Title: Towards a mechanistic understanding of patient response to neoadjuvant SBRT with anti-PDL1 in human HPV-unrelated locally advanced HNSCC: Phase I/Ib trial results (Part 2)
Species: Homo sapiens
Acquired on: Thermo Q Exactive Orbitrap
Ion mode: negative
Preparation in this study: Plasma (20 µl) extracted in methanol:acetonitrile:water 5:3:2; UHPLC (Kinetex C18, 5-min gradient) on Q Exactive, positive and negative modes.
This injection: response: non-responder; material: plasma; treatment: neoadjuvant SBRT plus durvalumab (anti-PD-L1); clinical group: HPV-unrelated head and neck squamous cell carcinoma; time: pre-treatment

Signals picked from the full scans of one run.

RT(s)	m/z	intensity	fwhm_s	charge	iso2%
45	194.988	1.2e6	5	1	-
45	262.976	1.1e6	4	1	-
45	344.979	9.3e5	4	-	-
45	142.974	8.2e5	6	1	-
45	330.963	4.5e5	3	1	-
45	292.966	4.4e5	5	-	-
45	180.972	4.3e5	4	-	-
45	360.953	3.9e5	4	1	-
45	213.085	2.6e5	8	-	-
45	412.967	2.3e5	4	-	-
45	187.006	2.2e5	4	-	-
45	278.950	2.1e5	5	-	-
45	248.960	5.0e5	3	-	-
46	331.000	2.2e5	3	1	-
46	316.984	2.2e5	3	-	-
46	248.997	2.1e5	3	-	-
47	181.009	3.5e5	3	-	-
47	234.981	2.2e5	3	-	-
47	302.969	1.9e5	3	-	-
47	99.005	1.2e6	3	1	-
47	84.989	8.7e5	5	-	-
47	218.949	7.2e5	3	-	-
47	166.993	4.8e5	3	-	-
47	152.977	4.7e5	4	-	-
47	128.958	4.5e5	4	-	-
47	232.965	3.9e5	4	-	-
47	234.923	3.6e5	4	-	-
47	113.021	3.1e5	4	-	-
47	286.937	2.8e5	2	-	-
47	258.942	2.5e5	3	-	-
47	300.953	2.4e5	2	-	-
48	190.954	5.0e5	4	-	-
48	206.928	2.4e5	4	-	-
49	228.931	2.2e5	4	-	-
49	244.905	2.1e5	4	-	-
50	162.959	4.2e5	5	-	-
50	100.984	2.3e5	9	-	-
50	204.913	2.1e5	4	-	-
50	188.938	2.0e5	4	-	-
52	180.066	1.5e6	2	1	-
53	198.074	4.4e5	3	1	-
53	130.086	9.7e6	3	1	-
53	170.079	2.0e5	3	1	-
56	134.893	6.7e5	27	-	-
56	136.890	2.2e5	15	-	-
61	91.029	2.1e5	6	-	-
63	94.979	2.5e5	52	-	-
63	91.029	2.0e5	4	-	-
65	100.998	2.6e5	15	-	-
69	91.029	2.1e5	4	-	-
73	92.024	2.6e5	53	-	-
73	75.007	2.5e5	55	1	-
73	91.029	2.2e5	19	-	-
76	129.054	1.0e6	18	1	-
81	164.071	1.4e6	16	1	-
86	126.904	4.4e6	57	-	-
86	380.714	2.9e5	24	-	-
86	85.003	2.4e5	47	-	-
87	74.023	2.6e5	45	1	-
90	113.034	3.8e5	45	-	-
98	98.023	4.0e5	44	1	-
102	115.050	4.5e5	40	-	-
103	68.013	4.2e5	54	1	-
103	411.129	4.6e5	1	-	-
103	263.104	3.7e5	2	-	-
104	203.082	2.2e7	1	1	-
104	172.990	7.4e6	1	1	4
104	271.070	9.5e5	1	1	-
104	246.075	5.3e5	1	-	-
104	204.066	2.4e5	1	-	-
104	116.049	2.3e5	1	1	-
104	243.171	2.0e5	1	-	-
104	224.061	9.8e6	1	2	-
104	212.002	4.9e6	1	1	-
104	238.077	3.9e6	1	2	-
104	83.024	2.5e6	46	1	-
104	106.040	1.8e6	10	-	-
104	397.150	1.7e6	2	1	-
104	103.013	1.2e6	42	1	-
104	116.927	1.1e6	50	-	-
104	312.823	9.6e5	54	1	-
104	225.059	7.8e5	1	-	-
104	225.069	7.2e5	1	2	-
104	109.039	5.8e5	9	1	-
104	153.018	5.4e5	1	-	-
104	86.023	4.1e5	46	-	-
104	91.029	3.9e5	12	1	18
104	97.039	3.7e5	15	-	-
104	174.055	3.3e5	1	-	-
104	82.028	3.3e5	50	-	-
104	206.942	3.2e5	20	-	-
104	188.951	3.0e5	1	-	-
104	124.050	2.7e5	10	-	-
104	245.067	2.7e5	1	-	-
104	199.097	2.3e5	2	-	-
104	143.070	2.3e5	2	-	-
104	541.266	2.1e5	2	1	-
105	121.028	9.9e5	3	1	-
105	311.666	8.0e5	1	2	-
105	142.065	5.6e5	2	-	-
105	186.055	4.0e5	1	-	-
105	150.055	3.7e5	1	-	-
105	262.620	3.1e5	1	2	-
105	256.155	3.0e5	2	-	-
105	155.070	2.6e5	2	-	-
105	178.066	2.5e5	1	-	-
105	277.156	2.2e5	1	-	-
105	539.250	2.1e5	1	-	-
105	187.006	5.1e7	1	1	4
105	263.628	3.1e6	2	2	-
105	107.048	4.6e5	1	-	-
105	279.614	4.5e5	1	-	-
105	288.619	4.2e5	1	2	-
105	158.118	3.6e5	1	-	-
105	188.006	2.4e5	1	-	-
105	79.955	2.4e5	1	-	-
105	254.623	2.2e6	1	2	-
105	157.086	1.7e6	1	1	-
105	280.622	8.8e5	1	2	-
105	168.988	8.7e5	1	-	-
105	174.955	8.0e5	4	1	-
105	188.971	4.9e5	4	-	-
105	528.264	4.5e5	2	1	-
105	212.979	3.5e5	1	-	-
105	377.161	2.7e5	2	1	-
105	505.266	2.6e5	1	1	-
105	270.171	2.6e5	1	-	-
105	223.110	2.5e5	1	-	-
105	217.003	2.3e5	3	-	-
105	185.074	2.0e5	1	-	-
106	255.631	4.1e6	2	2	-
106	309.101	2.7e6	2	1	4
106	199.006	9.2e5	2	-	-
106	512.269	3.7e5	1	1	-
106	383.153	2.1e5	2	-	-
106	413.200	5.2e5	2	1	21
106	231.123	3.7e5	2	-	-
106	201.022	2.5e5	2	-	-
106	283.025	2.3e5	2	-	-
107	213.022	3.8e5	1	-	-
107	464.301	2.4e5	2	1	-
107	443.156	2.0e5	2	-	-
107	221.081	3.4e5	2	-	-
108	381.155	6.9e5	2	1	-
108	214.144	5.5e5	2	1	-
108	159.102	3.9e5	6	1	-
108	493.244	2.7e5	2	-	-
108	248.080	2.1e5	2	2	-
108	185.117	6.7e5	2	1	-
108	229.054	2.5e5	2	-	-
109	367.158	1.2e7	2	1	4
109	239.077	5.6e6	5	1	7
109	285.083	3.5e6	5	1	6
109	397.205	1.5e6	2	1	-
109	299.099	1.5e6	5	1	6
109	215.128	5.9e5	2	1	-
109	299.044	5.4e5	4	-	-
109	275.054	5.4e5	5	1	37
109	177.128	4.0e5	2	-	-
109	240.077	3.8e5	5	1	-
109	133.065	3.3e5	2	-	-
109	371.190	2.5e5	2	1	-
109	369.174	2.0e6	2	1	3
110	448.307	1.6e6	2	1	4
110	171.102	7.3e5	7	1	-
110	246.905	3.9e5	2	-	-
110	244.908	3.7e5	2	-	-
110	481.280	2.7e5	1	-	-
110	149.060	2.3e5	2	-	-
110	228.160	1.1e6	2	1	-
110	507.223	9.0e5	2	1	-
110	188.071	6.7e5	2	1	-
110	253.108	5.8e5	2	-	-
110	134.893	5.3e5	5	-	-
110	240.095	3.1e5	2	-	-
110	146.024	2.5e5	4	1	-
110	115.075	2.3e5	13	-	-
111	173.117	6.8e5	2	1	4
111	540.330	5.7e5	4	1	5
111	395.190	2.8e5	2	-	-
111	554.346	2.8e5	5	1	-
112	144.044	8.9e5	2	1	-
112	241.144	2.6e5	5	1	-
112	568.362	2.2e5	10	-	-
112	165.040	2.1e5	2	-	-
113	229.144	5.8e5	2	1	-
113	242.176	5.8e6	2	1	-
113	449.254	2.8e5	2	1	-
114	407.207	2.6e5	2	-	-
114	566.346	2.2e5	3	1	-
115	221.121	1.5e6	11	1	3
115	277.184	5.3e5	2	1	4
115	207.105	4.7e5	11	1	3
115	297.153	5.4e5	3	1	4
115	187.133	2.4e5	2	1	-
116	265.148	1.5e6	2	1	-
117	311.169	2.4e6	2	1	4
117	243.160	2.3e6	2	1	-
117	291.200	3.5e5	3	1	-
117	351.203	2.7e5	6	1	-
117	267.124	9.0e5	2	1	-
117	129.091	2.1e5	3	1	-
118	540.331	2.0e6	3	1	5
118	554.346	2.0e6	3	1	5
118	325.184	1.2e6	2	1	4
118	293.179	2.6e5	2	-	-
119	339.200	4.2e5	2	1	5
121	566.346	4.7e5	3	1	-
121	580.362	4.4e5	3	1	-
121	293.176	4.4e5	2	1	-
123	143.107	6.2e5	2	1	-
127	205.123	1.2e6	2	-	-
128	157.122	8.7e5	2	-	-
130	123.019	2.1e5	18	-	-
132	103.016	5.3e5	9	-	-
132	69.008	4.7e5	16	-	-
132	65.997	3.7e5	16	-	-
132	150.030	2.4e5	15	-	-
132	98.023	2.2e5	11	-	-
133	171.138	1.6e6	1	1	-
134	131.035	3.6e6	17	1	3
134	147.030	2.7e6	15	1	-
134	120.019	2.2e6	15	-	-
134	124.014	1.7e6	14	-	-
134	122.035	1.6e6	16	1	-
134	93.008	1.6e6	15	1	-
134	108.019	1.6e6	15	1	-
134	141.019	1.4e6	15	1	3
134	116.024	1.4e6	15	-	-
134	117.019	1.2e6	15	1	28
134	170.046	1.1e6	15	1	-
134	143.035	1.1e6	15	1	10
134	99.018	1.1e6	17	-	-
134	157.051	1.0e6	19	-	-
134	159.030	1.0e6	15	1	6
134	145.014	1.0e6	15	1	-
134	134.035	9.8e5	16	-	-
134	118.003	8.8e5	16	1	-
134	156.030	8.4e5	15	1	-
134	100.998	8.1e5	15	-	-
134	174.041	7.5e5	15	1	-
134	155.035	7.2e5	15	1	10
134	142.015	7.2e5	15	1	-
134	133.014	7.1e5	15	1	-
134	161.046	7.1e5	15	1	-
134	132.019	6.7e5	15	1	8
134	158.046	6.1e5	15	1	-
134	66.008	6.0e5	16	-	-
134	182.046	5.8e5	15	1	5
134	186.041	5.3e5	15	1	-
134	130.027	5.2e5	15	-	-
134	168.030	5.2e5	15	1	-
134	144.019	5.0e5	16	1	11
134	172.025	5.0e5	14	-	-
134	80.000	4.9e5	15	-	-
134	97.003	4.9e5	14	-	-
134	173.046	4.7e5	15	-	-
134	107.011	4.7e5	13	-	-
134	135.030	4.6e5	16	1	16
134	184.062	4.5e5	16	1	-
134	94.003	4.3e5	15	-	-
134	123.030	4.2e5	15	-	-
134	163.025	4.2e5	14	-	-
134	144.043	4.2e5	15	-	-
134	146.035	4.1e5	21	-	-
134	146.046	3.9e5	15	-	-
134	188.057	3.9e5	15	1	-
134	98.011	3.9e5	15	-	-
134	149.046	3.9e5	17	1	-
134	95.024	3.7e5	16	-	-
134	197.057	3.7e5	14	-	-
134	198.041	3.6e5	14	-	-
134	121.027	3.5e5	15	-	-
134	144.030	3.4e5	15	-	-
134	136.014	3.4e5	11	-	-
134	171.030	3.4e5	15	1	28
134	183.041	3.4e5	13	1	-
134	166.015	3.0e5	10	-	-
134	138.030	3.0e5	14	-	-
134	119.035	2.9e5	18	-	-
134	195.042	2.9e5	14	-	-
134	184.025	2.9e5	15	-	-
134	128.011	2.6e5	16	-	-
134	158.035	2.6e5	14	-	-
134	213.052	2.6e5	15	-	-
134	121.014	2.6e5	19	-	-
134	106.003	2.5e5	15	-	-
134	142.040	2.5e5	15	-	-
134	160.025	2.5e5	14	-	-
134	169.051	2.5e5	19	-	-
134	200.057	2.5e5	15	-	-
134	209.057	2.4e5	15	-	-
134	151.025	2.3e5	12	-	-
134	167.035	2.3e5	15	-	-
134	132.030	2.3e5	14	-	-
134	169.038	2.3e5	14	-	-
134	82.016	2.3e5	13	-	-
134	157.014	2.2e5	15	-	-
134	109.003	2.2e5	12	-	-
134	146.022	2.2e5	13	-	-
134	165.041	2.2e5	12	-	-
134	158.010	2.2e5	15	-	-
134	133.998	2.2e5	15	-	-
134	175.025	2.1e5	15	-	-
134	154.027	2.0e5	2	-	-
136	68.013	2.0e5	27	-	-
138	196.062	2.8e5	19	-	-
138	90.008	3.0e6	15	1	-
138	92.024	2.1e6	19	-	-
138	389.309	1.6e6	2	1	3
138	145.051	1.4e6	23	1	-
138	65.013	1.1e6	19	-	-
138	107.035	1.1e6	18	1	-
138	118.040	8.5e5	19	-	-
138	104.024	7.3e5	16	1	-
138	375.293	5.9e5	12	1	-
138	102.008	5.5e5	14	-	-
138	172.062	5.0e5	21	1	6
138	89.013	4.8e5	14	1	24
138	107.024	3.7e5	16	-	-
138	109.039	3.6e5	35	-	-
138	126.904	3.2e5	2	-	-
138	136.050	2.8e5	24	-	-
138	110.035	2.6e5	19	-	-
138	148.050	2.6e5	19	-	-
140	103.016	3.1e5	4	-	-
143	297.047	2.0e5	2	-	-
144	199.169	2.0e6	2	1	-
145	103.016	2.9e5	4	-	-
146	225.185	4.5e5	2	-	-
150	103.016	2.4e5	11	-	-
151	213.185	2.4e5	2	-	-
152	277.217	1.7e6	2	1	-
153	327.233	4.6e5	2	1	-
155	885.549	2.1e5	12	1	18
160	303.233	5.1e5	2	1	-
160	227.201	4.7e6	2	1	-
163	253.217	2.1e6	2	1	1
167	279.233	1.1e7	2	1	2
168	241.217	3.3e5	2	1	-
172	241.217	6.2e5	2	1	-
174	267.233	2.5e5	2	1	-
186	255.232	2.7e7	2	1	1
186	511.472	7.7e5	1	1	-
186	585.528	3.4e5	3	1	-
186	103.016	3.3e5	7	-	-
188	281.248	2.0e7	2	1	2
188	563.504	5.1e5	2	1	-
192	99.018	8.7e5	34	-	-
192	100.998	4.9e5	15	-	-
192	110.035	2.3e5	47	-	-
192	98.023	1.9e5	34	-	-
195	103.016	3.3e5	4	-	-
195	170.046	1.1e6	45	-	-
195	182.046	6.3e5	40	-	-
195	184.062	5.2e5	45	-	-
195	172.025	3.9e5	45	-	-
195	183.041	2.7e5	40	-	-
195	213.052	2.7e5	40	-	-
195	195.042	2.6e5	45	-	-
195	209.057	2.5e5	40	-	-
195	166.015	2.5e5	45	-	-
195	128.011	2.4e5	45	-	-
197	133.014	6.7e5	45	-	-
197	146.035	4.1e5	45	-	-
197	269.248	4.5e5	2	1	-
198	131.035	3.9e6	45	-	-
198	90.008	3.0e6	43	-	-
198	120.019	2.0e6	45	-	-
198	116.024	1.3e6	45	-	-
198	107.043	9.2e5	46	-	-
198	91.029	7.2e5	46	-	-
198	118.003	6.7e5	45	1	-
198	102.008	4.8e5	31	-	-
198	135.030	3.7e5	45	-	-
198	107.024	3.7e5	43	-	-
198	107.011	3.5e5	43	-	-
198	163.025	3.2e5	46	-	-
198	169.051	2.9e5	45	-	-
198	98.011	2.9e5	42	-	-
198	119.035	2.9e5	46	-	-
198	106.003	2.0e5	32	-	-
200	83.024	2.6e6	47	-	-
200	92.024	2.2e6	45	1	-
200	107.035	1.5e6	46	-	-
200	93.008	1.4e6	44	1	-
200	65.013	1.3e6	41	1	-
200	104.024	7.2e5	45	-	-
200	66.008	6.0e5	41	-	-
200	89.013	4.9e5	43	-	-
200	80.000	4.1e5	43	-	-
200	95.024	4.0e5	45	-	-
200	69.008	3.8e5	45	-	-
200	197.057	3.7e5	40	1	-
200	94.003	3.6e5	34	-	-
200	65.997	3.5e5	43	-	-
200	171.030	3.0e5	45	-	-
200	132.030	2.1e5	45	-	-
201	108.019	1.3e6	45	1	-
201	117.019	1.2e6	45	1	-
